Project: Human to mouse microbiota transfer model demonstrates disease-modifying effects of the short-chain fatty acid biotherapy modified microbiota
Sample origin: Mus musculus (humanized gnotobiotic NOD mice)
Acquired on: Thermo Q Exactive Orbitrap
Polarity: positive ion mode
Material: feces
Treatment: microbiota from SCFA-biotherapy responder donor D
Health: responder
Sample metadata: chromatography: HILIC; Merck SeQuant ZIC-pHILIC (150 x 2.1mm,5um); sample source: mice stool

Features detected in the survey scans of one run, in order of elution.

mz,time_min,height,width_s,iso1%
274.092,10.20,2.1e6,42,-
295.067,10.20,1.6e6,9,-
160.061,10.20,1.5e6,18,-
485.252,10.20,1.1e6,13,-
364.137,10.21,4.1e6,11,-
229.102,10.21,3.5e6,15,-
276.108,10.21,2.4e6,66,-
414.203,10.21,2.0e6,14,-
233.066,10.21,1.3e6,31,-
279.097,10.21,1.1e6,34,-
251.140,10.23,1.5e6,45,-
456.192,10.23,1.5e6,13,-
113.048,10.23,1.1e6,17,-
350.182,10.23,1.1e6,21,-
222.088,10.24,2.6e6,24,24
204.120,10.26,3.8e6,7,-
296.150,10.26,3.3e6,15,-
381.166,10.26,1.5e6,35,-
321.107,10.26,1.3e6,34,-
316.101,10.26,1.2e6,35,-
250.081,10.28,4.3e6,15,-
431.179,10.28,2.3e6,18,-
214.070,10.28,2.1e6,30,-
226.119,10.28,2.0e6,15,-
387.191,10.28,1.7e6,25,-
383.147,10.28,1.3e6,26,-
151.097,10.28,1.1e6,15,-
375.176,10.29,1.9e6,25,-
287.172,10.29,1.5e6,19,-
433.194,10.29,1.1e6,7,-
196.097,10.31,5.3e6,19,-
406.183,10.31,4.9e6,32,33
277.140,10.31,3.9e6,26,-
283.128,10.31,3.1e6,22,-
453.160,10.31,2.9e6,15,-
184.108,10.31,1.4e6,15,-
306.155,10.31,1.3e6,23,-
324.192,10.31,1.3e6,26,-
388.122,10.31,1.1e6,49,-
357.179,10.31,1.1e6,15,-
178.061,10.32,4.2e6,14,-
176.018,10.32,2.9e6,13,-
258.145,10.32,2.5e6,26,-
491.251,10.32,1.9e6,16,-
309.144,10.32,1.7e6,19,-
366.140,10.32,1.6e6,50,-
206.045,10.32,1.6e6,15,-
218.093,10.32,1.3e6,27,-
202.054,10.32,1.1e6,12,-
196.004,10.34,4.7e6,15,-
231.117,10.34,2.0e6,27,-
279.134,10.34,1.5e6,34,-
263.064,10.34,1.4e6,15,-
245.150,10.35,1.8e6,19,-
377.102,10.35,1.5e6,10,-
199.072,10.35,1.5e6,21,-
165.076,10.35,1.1e6,15,-
282.146,10.35,1.1e6,7,-
399.083,10.37,2.2e6,13,-
248.103,10.37,1.9e6,14,-
209.129,10.37,1.4e6,22,-
266.175,10.37,1.3e6,17,-
180.075,10.37,1.2e6,21,-
115.087,10.38,5.0e6,15,-
318.167,10.38,3.0e6,16,-
332.182,10.38,1.2e6,6,-
181.097,10.38,1.1e6,17,-
204.103,10.40,4.5e6,29,-
175.026,10.40,4.0e6,13,-
334.191,10.40,3.1e6,15,-
212.104,10.40,2.7e6,16,-
232.130,10.40,2.6e6,52,-
219.098,10.40,1.9e6,15,-
218.048,10.40,1.5e6,21,-
246.108,10.40,1.5e6,13,-
157.061,10.40,1.4e6,30,-
326.125,10.40,1.1e6,22,-
204.124,10.41,4.2e6,11,-
243.656,10.41,2.0e6,23,-
132.088,10.41,1.9e6,16,-
447.216,10.41,1.9e6,15,-
204.160,10.41,1.3e6,15,-
132.111,10.43,2.3e6,15,-
387.107,10.43,2.0e6,12,-
221.092,10.43,1.9e6,22,-
263.197,10.43,1.7e6,10,-
416.155,10.43,1.2e6,10,-
303.122,10.43,1.2e6,19,-
282.133,10.43,1.2e6,7,-
204.113,10.44,2.9e6,5,-
305.117,10.44,2.7e6,13,-
155.045,10.44,2.3e6,11,-
132.116,10.44,2.1e6,6,-
270.986,10.44,1.8e6,19,-
189.124,10.44,1.8e6,18,-
271.165,10.44,1.6e6,8,-
232.082,10.44,1.5e6,17,-
401.167,10.44,1.3e6,26,-
426.155,10.44,1.1e6,11,-
340.151,10.44,1.1e6,5,-
323.124,10.46,2.7e6,18,-
132.066,10.46,2.0e6,11,-
266.187,10.46,1.8e6,24,-
343.200,10.46,1.4e6,12,-
179.082,10.46,1.2e6,19,-
132.142,10.46,1.2e6,15,-
476.329,10.46,1.1e6,21,-
304.120,10.47,2.6e6,16,-
314.136,10.47,2.2e6,13,-
358.163,10.47,1.3e6,8,-
348.177,10.47,1.2e6,16,-
356.181,10.47,1.1e6,5,-
188.103,10.49,2.6e6,19,-
234.134,10.49,2.5e6,25,-
260.161,10.49,2.1e6,15,-
138.019,10.49,1.8e6,11,-
204.008,10.49,1.4e6,7,-
271.141,10.49,1.4e6,25,-
142.087,10.49,1.4e6,16,-
178.108,10.49,1.3e6,14,-
154.084,10.50,3.2e6,17,-
302.121,10.50,2.2e6,25,-
133.100,10.50,1.6e6,12,-
273.117,10.50,1.6e6,12,-
321.145,10.50,1.6e6,19,-
320.134,10.50,1.4e6,24,-
265.082,10.50,1.4e6,30,-
486.304,10.50,1.4e6,19,-
355.149,10.50,1.3e6,10,-
294.096,10.50,1.2e6,53,-
388.148,10.50,1.1e6,10,-
204.061,10.52,2.9e6,28,-
374.217,10.52,1.9e6,11,-
165.103,10.52,1.3e6,16,-
325.113,10.52,1.3e6,18,-
285.108,10.53,5.6e6,15,-
132.122,10.53,2.6e6,12,-
370.161,10.53,1.7e6,25,-
483.248,10.53,1.4e6,18,-
391.187,10.53,1.3e6,18,-
440.213,10.53,1.2e6,12,-
156.066,10.55,5.5e6,216,-
210.088,10.55,4.4e6,27,-
204.113,10.55,4.0e6,7,-
341.170,10.55,3.8e6,16,-
114.055,10.55,3.0e6,43,-
132.085,10.55,2.9e6,13,-
92.110,10.55,2.0e6,15,-
204.011,10.55,1.9e6,15,-
289.119,10.55,1.3e6,15,-
257.007,10.55,1.2e6,24,-
248.051,10.56,4.8e6,25,-
282.145,10.56,1.7e6,15,-
337.144,10.56,1.5e6,24,-
332.133,10.56,1.2e6,45,-
504.169,10.56,1.1e6,15,-
221.114,10.58,3.6e6,25,-
357.164,10.58,1.8e6,25,-
152.071,10.58,1.5e6,27,-
219.134,10.58,1.5e6,18,-
145.106,10.58,1.5e6,22,-
337.187,10.58,1.4e6,14,-
258.206,10.58,1.3e6,13,-
369.130,10.58,1.1e6,12,-
326.145,10.59,5.3e6,18,-
203.056,10.59,2.7e6,17,-
250.032,10.59,2.4e6,15,-
398.203,10.59,2.3e6,17,-
242.043,10.59,2.3e6,27,-
420.161,10.59,1.5e6,14,-
268.118,10.61,2.3e6,20,-
456.208,10.61,2.3e6,12,-
207.102,10.61,1.7e6,10,-
327.153,10.61,1.2e6,15,-
449.232,10.62,5.2e6,15,-
239.104,10.62,3.3e6,26,-
141.066,10.62,3.1e6,25,-
194.085,10.62,3.0e6,13,-
142.050,10.62,2.6e6,10,-
236.103,10.62,1.8e6,17,-
193.142,10.62,1.5e6,37,-
211.118,10.62,1.5e6,13,-
274.129,10.62,1.4e6,29,-
238.129,10.62,1.3e6,16,-
250.144,10.62,1.2e6,18,-
204.120,10.64,4.7e6,5,-
175.108,10.64,3.6e6,23,-
204.049,10.64,3.3e6,5,-
343.143,10.64,2.7e6,17,-
437.240,10.64,2.6e6,13,-
196.601,10.64,1.3e6,11,-
223.108,10.64,1.2e6,25,-
359.158,10.64,1.2e6,6,-
364.172,10.65,4.2e6,13,-
156.077,10.65,4.0e6,17,-
355.223,10.65,3.4e6,14,22
331.100,10.65,3.1e6,18,-
344.146,10.65,1.9e6,26,-
331.150,10.65,1.4e6,35,-
348.099,10.65,1.4e6,15,-
